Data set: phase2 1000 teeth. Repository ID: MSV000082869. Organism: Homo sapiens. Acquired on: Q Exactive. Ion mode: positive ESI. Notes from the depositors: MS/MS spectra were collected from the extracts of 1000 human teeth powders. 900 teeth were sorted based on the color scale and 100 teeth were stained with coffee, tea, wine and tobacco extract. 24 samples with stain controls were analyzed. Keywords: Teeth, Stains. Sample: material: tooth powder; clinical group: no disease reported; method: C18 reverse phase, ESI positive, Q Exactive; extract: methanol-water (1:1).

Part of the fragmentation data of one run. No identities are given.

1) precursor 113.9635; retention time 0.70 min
n|m/z|RelativeIntensity
1|86.0601|100
2|90.9477|47
3|91.0573|6
4|96.0443|2
5|96.0807|2
6|97.0284|2
7|108.9582|15
8|113.9636|16

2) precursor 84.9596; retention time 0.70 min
n|m/z|RelativeIntensity
1|84.9597|100
2|85.0283|12
3|85.0396|15
4|85.0474|11
5|85.0648|8
6|85.0760|12
7|85.0841|4

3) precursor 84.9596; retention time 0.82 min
n|m/z|RelativeIntensity
1|84.9597|100
2|85.0285|10
3|85.0397|15
4|85.0475|10
5|85.0649|5
6|85.0760|12
7|85.0843|3

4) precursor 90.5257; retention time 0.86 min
n|m/z|RelativeIntensity
1|79.0180|100
2|83.9113|2
3|88.0231|45

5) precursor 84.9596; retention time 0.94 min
n|m/z|RelativeIntensity
1|84.9597|100
2|85.0284|11
3|85.0396|11
4|85.0474|10
5|85.0648|1
6|85.0761|9
7|85.0842|4

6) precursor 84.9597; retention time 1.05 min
n|m/z|RelativeIntensity
1|84.9597|100
2|85.0285|12
3|85.0397|11
4|85.0474|9
5|85.0648|4
6|85.0760|9
7|85.0841|2

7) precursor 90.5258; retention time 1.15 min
n|m/z|RelativeIntensity
1|79.0180|100
2|88.0231|60

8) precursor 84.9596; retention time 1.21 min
n|m/z|RelativeIntensity
1|84.9597|100
2|85.0285|10
3|85.0397|15
4|85.0475|13
5|85.0648|6
6|85.0760|9
7|85.0842|2

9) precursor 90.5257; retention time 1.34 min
n|m/z|RelativeIntensity
1|79.0180|100
2|88.0231|46

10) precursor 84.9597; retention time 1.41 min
n|m/z|RelativeIntensity
1|84.9597|100
2|85.0283|11
3|85.0396|13
4|85.0474|9
5|85.0648|9
6|85.0761|9
7|85.0843|2

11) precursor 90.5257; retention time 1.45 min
n|m/z|RelativeIntensity
1|79.0180|100
2|88.0231|52

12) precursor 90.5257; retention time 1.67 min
n|m/z|RelativeIntensity
1|79.0180|100
2|88.0231|33

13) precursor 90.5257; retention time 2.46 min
n|m/z|RelativeIntensity
1|79.0180|100
2|88.0231|52

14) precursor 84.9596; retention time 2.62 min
n|m/z|RelativeIntensity
1|84.9597|100
2|85.0283|10
3|85.0396|24
4|85.0479|12
5|85.0647|3
6|85.0759|19

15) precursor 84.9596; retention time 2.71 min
n|m/z|RelativeIntensity
1|77.9158|2
2|84.9597|100

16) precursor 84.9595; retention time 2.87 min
n|m/z|RelativeIntensity
1|84.9597|100
2|85.0283|5
3|85.0397|15
4|85.0475|5
5|85.0763|15

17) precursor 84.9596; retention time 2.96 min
n|m/z|RelativeIntensity
1|84.9597|100
2|85.0285|5
3|85.0397|21
4|85.0474|4
5|85.0645|3
6|85.0759|17

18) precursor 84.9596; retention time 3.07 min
n|m/z|RelativeIntensity
1|84.9597|100
2|85.0285|4
3|85.0396|23
4|85.0476|8
5|85.0648|5
6|85.0760|20

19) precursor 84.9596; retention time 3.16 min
n|m/z|RelativeIntensity
1|84.9597|100
2|85.0285|5
3|85.0396|25
4|85.0649|6
5|85.0760|18

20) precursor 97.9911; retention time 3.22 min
n|m/z|RelativeIntensity
1|83.9409|7
2|86.0062|8
3|87.0040|100
4|90.9476|16

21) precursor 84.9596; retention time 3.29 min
n|m/z|RelativeIntensity
1|84.9110|2
2|84.9597|100
3|85.0283|5
4|85.0395|20
5|85.0477|9
6|85.0647|4
7|85.0762|23

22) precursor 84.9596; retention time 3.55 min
n|m/z|RelativeIntensity
1|84.9598|100
2|85.0284|5
3|85.0396|28
4|85.0760|22

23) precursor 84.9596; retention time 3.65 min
n|m/z|RelativeIntensity
1|84.9597|100
2|85.0398|36
3|85.0475|6
4|85.0650|5
5|85.0761|27

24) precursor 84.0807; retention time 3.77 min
n|m/z|RelativeIntensity
1|80.2720|3
2|84.0808|100

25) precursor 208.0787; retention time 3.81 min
n|m/z|RelativeIntensity
1|84.9597|29
2|102.9702|6
3|120.9807|4
4|125.9862|5
5|143.9967|14
6|149.0595|1
7|162.0073|2
8|166.0321|2
9|167.0132|1
10|178.0323|1
11|192.0480|2
12|193.0556|2
13|206.0637|1
14|208.0790|100

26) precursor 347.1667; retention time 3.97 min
n|m/z|RelativeIntensity
1|80.9479|15
2|90.9766|5
3|123.0437|1
4|127.0211|11
5|137.0961|1
6|141.0542|4
7|155.0162|4
8|165.0365|2
9|165.0903|1
10|180.0599|2
11|181.0676|2
12|183.1015|1
13|197.0629|9
14|210.9065|1
15|217.0858|1
16|220.9357|2
17|241.1227|5
18|259.1314|8
19|277.1454|1
20|278.8931|3
21|287.1275|4
22|288.1168|1
23|305.1188|1
24|315.1407|5
25|329.1734|1
26|330.1247|1
27|330.1644|50
28|347.1673|100

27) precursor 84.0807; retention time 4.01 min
n|m/z|RelativeIntensity
1|84.0445|100
2|84.0555|13
3|84.0809|48

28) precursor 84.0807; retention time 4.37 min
n|m/z|RelativeIntensity
1|84.0444|100
2|84.0808|51

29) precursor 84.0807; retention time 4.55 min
n|m/z|RelativeIntensity
1|81.9748|4
2|84.0808|100

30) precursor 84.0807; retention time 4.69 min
n|m/z|RelativeIntensity
1|84.0444|100
2|84.0809|50

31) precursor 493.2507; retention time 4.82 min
n|m/z|RelativeIntensity
1|89.0596|1
2|90.9764|5
3|113.0596|21
4|127.0756|1
5|145.0723|1
6|152.9760|1
7|211.8743|1
8|212.1302|1
9|212.1654|1
10|220.9346|2
11|223.0310|1
12|255.1708|2
13|263.7559|1
14|277.1509|2
15|277.2162|1
16|288.9203|6
17|319.1989|4
18|321.1777|14
19|357.1470|28
20|363.2244|4
21|385.2305|2
22|399.0537|1
23|405.2359|5
24|407.2144|50
25|419.1755|4
26|425.1321|2
27|449.2600|5
28|493.2513|100

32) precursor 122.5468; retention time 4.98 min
n|m/z|RelativeIntensity
1|79.0180|100
2|81.0699|1
3|88.0231|47
4|95.0489|2
5|97.0287|2
6|105.0697|1

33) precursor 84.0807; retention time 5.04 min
n|m/z|RelativeIntensity
1|80.2099|4
2|84.0808|100

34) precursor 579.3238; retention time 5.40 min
n|m/z|RelativeIntensity
1|127.0752|21
2|225.1096|6
3|265.1879|7
4|291.1671|2
5|351.2245|1
6|395.2158|1
7|407.2512|3
8|409.2670|2
9|453.2538|1
10|477.2930|6
11|493.2878|36
12|535.3342|3
13|579.3245|100

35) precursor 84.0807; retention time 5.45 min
n|m/z|RelativeIntensity
1|84.0444|100
2|84.0557|17
3|84.0806|59

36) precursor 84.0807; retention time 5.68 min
n|m/z|RelativeIntensity
1|84.0444|100
2|84.0557|24
3|84.0807|71

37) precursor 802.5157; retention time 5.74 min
n|m/z|RelativeIntensity
1|87.0441|2
2|102.0548|3
3|127.0752|100
4|145.0857|1
5|168.1380|3
6|185.1646|1
7|200.9521|2
8|226.1799|1
9|243.2060|1
10|269.1854|21
11|287.1954|2
12|327.2263|1
13|413.2641|88

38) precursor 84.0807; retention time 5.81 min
n|m/z|RelativeIntensity
1|77.3088|4
2|84.0808|100

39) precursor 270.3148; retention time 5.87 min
n|m/z|RelativeIntensity
1|85.1012|12
2|133.9817|1
3|270.3150|100

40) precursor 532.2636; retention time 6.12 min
n|m/z|RelativeIntensity
1|79.0543|1
2|81.0699|7
3|83.0491|2
4|192.1015|2
5|216.1016|1
6|234.1128|1
7|253.1430|14
8|262.1433|10
9|263.0461|19
10|319.1088|42
11|375.1716|100
12|431.2339|44
13|486.2475|18
14|487.2964|28
15|504.2582|17
16|532.2644|28

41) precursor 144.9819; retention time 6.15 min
n|m/z|RelativeIntensity
1|100.0757|1
2|100.1121|31
3|103.9556|12
4|121.9661|100
5|144.9822|8

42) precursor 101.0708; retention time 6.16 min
n|m/z|RelativeIntensity
1|91.5360|3
2|101.0709|100

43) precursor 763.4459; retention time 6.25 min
n|m/z|RelativeIntensity
1|102.9968|1
2|127.0752|36
3|184.0730|5
4|265.1517|5
5|269.1855|2
6|283.1627|2
7|285.7325|1
8|291.1673|7
9|300.1581|1
10|307.1992|6
11|323.1937|52
12|360.9530|1
13|365.2408|5
14|373.2141|4
15|377.2052|16
16|395.2440|1
17|407.0991|1
18|409.2303|33
19|515.3534|1
20|547.2554|1
21|575.3792|1
22|591.3740|5
23|593.3840|1
24|661.4131|2
25|677.4091|15
26|763.4460|100

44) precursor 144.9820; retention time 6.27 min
n|m/z|RelativeIntensity
1|100.0755|1
2|100.1120|26
3|103.9555|13
4|121.9661|100
5|144.9823|7

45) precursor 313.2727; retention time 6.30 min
n|m/z|RelativeIntensity
1|81.0700|16
2|83.0856|15
3|85.1013|19
4|89.0597|3
5|95.0854|31
6|97.1011|7
7|103.0756|2
8|109.1009|13
9|110.9357|1
10|111.1164|2
11|123.1167|8
12|137.1321|2
13|151.1486|2
14|182.9089|1
15|207.1770|2
16|239.2369|3
17|257.2473|9
18|313.2753|100

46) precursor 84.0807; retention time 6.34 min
n|m/z|RelativeIntensity
1|79.2431|7
2|84.0809|100

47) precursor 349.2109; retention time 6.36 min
n|m/z|RelativeIntensity
1|85.1014|2
2|95.0853|6
3|105.0331|2
4|109.0646|2
5|121.1012|3
6|122.1569|2
7|147.0803|3
8|149.1318|5
9|299.2734|4
10|349.2107|100

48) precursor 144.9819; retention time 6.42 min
n|m/z|RelativeIntensity
1|86.0600|1
2|100.0756|2
3|100.1120|25
4|103.9555|12
5|121.9661|100
6|144.9819|7

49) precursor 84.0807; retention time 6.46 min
n|m/z|RelativeIntensity
1|84.0445|100
2|84.0557|14
3|84.0809|39

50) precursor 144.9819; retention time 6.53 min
n|m/z|RelativeIntensity
1|100.0758|1
2|100.1120|29
3|103.9555|12
4|121.9660|100
5|144.9821|8

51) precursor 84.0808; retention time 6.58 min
n|m/z|RelativeIntensity
1|84.0444|100
2|84.0555|19
3|84.0808|39
